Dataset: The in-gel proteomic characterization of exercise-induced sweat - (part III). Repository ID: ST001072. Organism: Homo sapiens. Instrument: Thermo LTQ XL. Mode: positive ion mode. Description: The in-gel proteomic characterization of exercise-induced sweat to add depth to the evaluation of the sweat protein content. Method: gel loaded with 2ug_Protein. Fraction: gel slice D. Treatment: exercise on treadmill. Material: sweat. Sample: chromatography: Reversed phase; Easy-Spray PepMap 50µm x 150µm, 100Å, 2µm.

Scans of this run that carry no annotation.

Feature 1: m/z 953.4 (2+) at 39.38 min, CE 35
strong (>30%): 852.5
medium (5-30%): 838.0
weak (<5%): 922.5 934.7 935.5

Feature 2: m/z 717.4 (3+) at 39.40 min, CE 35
strong (>30%): 956.8
medium (5-30%): 683.9 691.1 699.6 700.3 778.7 843.0 899.6 948.1
weak (<5%): 239.2 705.5 843.7 900.3 916.8 948.9

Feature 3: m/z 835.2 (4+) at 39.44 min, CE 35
strong (>30%): 758.5 759.5 765.4 780.1 803.0 822.3 1008.9 1291.1
medium (5-30%): 605.6 714.6 780.7 817.5 820.1 855.1 932.6 1045.6 1065.8 1204.0

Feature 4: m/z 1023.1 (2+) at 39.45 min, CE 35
strong (>30%): 1275.8 1276.8
medium (5-30%): 389.3 502.5 748.5 752.4 770.4 918.5 923.2 1178.6 1297.7 1386.7 1387.8 1403.8 1518.8 1519.8 1543.7 1656.9

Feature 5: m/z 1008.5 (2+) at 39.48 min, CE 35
strong (>30%): 836.8 932.5 951.0 951.7 971.5 1045.6 1201.8
medium (5-30%): 758.5 780.3 845.5 933.5 972.6 990.6 991.4 1046.6 1084.7 1202.8 1314.9

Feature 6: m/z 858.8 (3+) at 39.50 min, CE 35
strong (>30%): 533.4 646.5 712.0 793.5 835.1 841.4 847.0 891.6 1021.7 1050.8 1059.9 1065.1 1134.7 1214.5 1215.2
medium (5-30%): 964.9 1012.8 1238.6

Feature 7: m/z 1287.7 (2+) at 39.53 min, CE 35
strong (>30%): 793.5 1059.8 1134.6 1180.8 1221.6 1235.6 1269.4 1270.5 1336.8 1337.8 1449.8 1577.8 1690.9 1906.0
medium (5-30%): 963.7 1115.0 1238.6 1450.9

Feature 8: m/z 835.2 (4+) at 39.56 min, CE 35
strong (>30%): 758.6 759.5 765.2 780.0 802.9 817.0 822.1 1008.7 1291.0
medium (5-30%): 653.1 820.0 855.0 932.5 951.1 1009.3 1045.7 1065.2 1203.9

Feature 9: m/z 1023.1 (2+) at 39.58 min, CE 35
strong (>30%): 1275.7 1276.8
medium (5-30%): 642.4 748.5 752.4 770.4 918.6 923.3 1178.7 1297.6 1386.8 1403.8 1404.8 1518.8 1519.9 1543.7 1656.8 1657.9

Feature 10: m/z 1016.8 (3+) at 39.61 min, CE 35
strong (>30%): 709.4 935.6 984.6 985.4 999.3 1057.6 1114.2 1170.6
medium (5-30%): 804.4 822.6 902.7 995.0 998.3 1058.2 1105.5 1162.1 1214.2 1279.8

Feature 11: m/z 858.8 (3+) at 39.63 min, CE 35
strong (>30%): 533.4 646.4 712.1 793.5 835.1 840.8 841.5 847.1 891.6 965.4 1021.5 1059.8 1134.6 1214.8 1238.6
medium (5-30%): 669.2 670.6 1050.5

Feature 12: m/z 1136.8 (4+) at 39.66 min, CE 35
strong (>30%): 1001.5 1002.3 1113.6 1319.0 1353.0 1445.2 1669.7
medium (5-30%): 1079.7 1084.1 1104.4 1109.0 1118.4 1119.5 1242.1 1265.7 1426.2 1439.2 1670.6

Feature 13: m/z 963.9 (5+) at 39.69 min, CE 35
strong (>30%): 1204.1
medium (5-30%): 746.5 903.3 1147.6 1151.9 1155.0
weak (<5%): 911.0 941.5 1076.5 1094.4 1126.4 1143.6 1171.7 1203.4 1241.9 1270.8 1308.5 1309.2

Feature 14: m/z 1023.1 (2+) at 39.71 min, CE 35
strong (>30%): 1275.7 1276.8
medium (5-30%): 389.4 502.3 642.4 748.4 752.4 770.4 845.2 918.6 923.3 1178.6 1297.7 1386.8 1403.8 1518.8 1519.8 1656.8

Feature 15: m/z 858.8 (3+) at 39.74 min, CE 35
strong (>30%): 533.4 712.1 793.5 835.1 840.7 841.5 847.0 964.9 1021.7 1050.8 1214.8
medium (5-30%): 646.4 1059.7 1065.1 1125.5 1134.7 1206.1 1238.6

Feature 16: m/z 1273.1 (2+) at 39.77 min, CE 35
strong (>30%): 764.4 765.5 950.4 1089.4 1151.5 1466.8 1595.8 1596.9 1765.8 1780.7 1781.8
medium (5-30%): 949.4 1080.8 1150.6 1171.0 1594.7 1763.7 1764.8

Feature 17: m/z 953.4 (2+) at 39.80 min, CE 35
strong (>30%): 852.4 853.0
weak (<5%): 922.5 935.4

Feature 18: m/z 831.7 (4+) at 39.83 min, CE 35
strong (>30%): 379.9 605.5 653.1 758.5 759.7 773.0 814.1 816.5 818.0 818.8 1001.5 1002.3 1009.3 1058.4
medium (5-30%): 760.6 773.7 780.4 881.8

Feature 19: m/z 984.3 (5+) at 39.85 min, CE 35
strong (>30%): 932.2 966.4 1080.2 1242.5 1243.2
medium (5-30%): 927.5 941.4 956.8 962.3 963.0 963.6 967.5 1013.4 1113.2 1193.6 1197.6 1236.7 1237.8

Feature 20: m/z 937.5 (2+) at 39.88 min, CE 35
strong (>30%): 836.7
weak (<5%): 906.7

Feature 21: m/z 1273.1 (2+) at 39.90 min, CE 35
strong (>30%): 764.5 765.4 950.5 1089.7 1151.6 1171.0 1466.6 1595.7 1596.7 1763.4 1764.7 1765.7 1780.7 1781.7
medium (5-30%): 949.5 1080.6 1150.7 1255.3

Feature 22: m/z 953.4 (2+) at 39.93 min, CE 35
strong (>30%): 852.7
weak (<5%): 935.6

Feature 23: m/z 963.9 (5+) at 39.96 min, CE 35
strong (>30%): 1203.7 1204.4
medium (5-30%): 653.6 903.4 911.0 911.8 1147.4 1148.0 1152.1 1155.0 1242.2 1308.6
weak (<5%): 604.0 746.4 747.1 1083.0 1171.9 1270.8

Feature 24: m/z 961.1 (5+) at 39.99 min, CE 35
strong (>30%): 903.3 1204.1
medium (5-30%): 603.9 746.5 860.4 897.4 911.3 929.3 942.7 943.6 1104.8 1143.4 1144.1 1148.4 1150.8 1173.1 1203.4 1304.2

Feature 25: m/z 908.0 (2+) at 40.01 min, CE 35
strong (>30%): 1037.6 1038.6
medium (5-30%): 560.1 647.2 673.1 699.4 742.3 760.4 761.3 778.4 890.3 1150.7 1237.7 1324.8 1325.8
weak (<5%): 629.3 665.3 743.3

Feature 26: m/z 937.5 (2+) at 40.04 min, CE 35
strong (>30%): 836.7

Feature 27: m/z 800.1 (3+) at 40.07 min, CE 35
strong (>30%): 625.5 887.5 1004.6 1103.6 1104.7
medium (5-30%): 363.4 494.2 538.3 754.4 781.7 790.6 931.0 995.3 1048.1 1065.1 1105.7 1234.6 1235.6

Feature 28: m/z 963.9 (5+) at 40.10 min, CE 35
strong (>30%): 1204.2
medium (5-30%): 746.7 903.4 1147.9 1152.1 1171.7 1203.5 1309.1
weak (<5%): 653.7 911.8 938.5 1076.4 1143.5 1147.1 1155.2 1172.5 1176.9 1205.4

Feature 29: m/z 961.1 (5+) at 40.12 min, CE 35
strong (>30%): 1204.0
medium (5-30%): 653.6 746.7 860.6 903.3 911.3 943.5 1079.5 1144.0 1147.8 1148.6 1237.0 1304.1
weak (<5%): 928.0 942.8 1074.6 1150.8 1172.9

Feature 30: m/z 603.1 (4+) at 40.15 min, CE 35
strong (>30%): 716.0
medium (5-30%): 237.2 572.5 580.0 710.0
weak (<5%): 523.3 566.8 584.5 585.5 594.7 653.9 715.4 716.8
